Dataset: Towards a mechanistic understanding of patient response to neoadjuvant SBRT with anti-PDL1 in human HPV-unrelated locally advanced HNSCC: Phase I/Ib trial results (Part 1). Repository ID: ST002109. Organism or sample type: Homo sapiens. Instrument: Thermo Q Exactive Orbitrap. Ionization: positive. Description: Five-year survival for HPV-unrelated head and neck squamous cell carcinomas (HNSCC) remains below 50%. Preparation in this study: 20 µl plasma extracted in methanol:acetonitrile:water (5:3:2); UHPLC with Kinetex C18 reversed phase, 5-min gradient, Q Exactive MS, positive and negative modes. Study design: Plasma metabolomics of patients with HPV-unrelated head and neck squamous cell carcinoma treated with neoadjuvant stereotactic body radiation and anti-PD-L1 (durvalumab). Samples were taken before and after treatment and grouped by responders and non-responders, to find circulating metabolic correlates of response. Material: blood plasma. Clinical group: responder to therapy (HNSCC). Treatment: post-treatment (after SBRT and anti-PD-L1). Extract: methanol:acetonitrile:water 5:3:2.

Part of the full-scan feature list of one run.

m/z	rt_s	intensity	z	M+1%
205.107	107	1.3e7	1	9
227.089	107	1.0e7	1	10
129.055	107	3.5e6	1	7
358.243	107	2.5e6	1	18
111.044	107	1.9e6	1	6
222.133	107	1.7e6	1	9
147.065	107	1.4e6	-	-
101.060	107	1.3e6	-	-
328.196	107	1.1e6	1	12
169.086	107	5.7e5	-	-
340.259	107	5.3e5	-	-
83.050	107	4.5e5	-	-
402.269	107	1.8e6	1	19
372.223	107	8.9e5	-	-
446.296	108	1.5e6	1	20
105.091	108	9.1e5	-	-
490.322	108	8.0e5	1	23
416.249	108	7.4e5	-	-
84.058	108	3.6e5	-	-
138.055	108	7.0e5	-	-
534.348	108	4.7e5	1	27
460.275	108	3.6e5	-	-
114.092	109	2.1e7	1	7
416.191	109	1.5e6	1	22
239.091	109	6.7e5	-	-
155.118	109	4.9e5	-	-
430.170	109	3.2e6	1	22
286.201	109	9.4e5	-	-
221.078	110	6.7e5	-	-
395.133	110	3.9e5	-	-
199.096	110	3.6e5	-	-
245.138	110	3.9e6	1	14
258.185	110	3.8e6	1	18
263.149	110	2.4e6	1	14
285.131	110	2.1e6	1	14
110.020	110	1.2e6	-	-
308.206	110	7.6e5	-	-
280.175	110	6.9e5	-	-
182.985	110	5.1e5	-	-
273.169	110	4.8e5	-	-
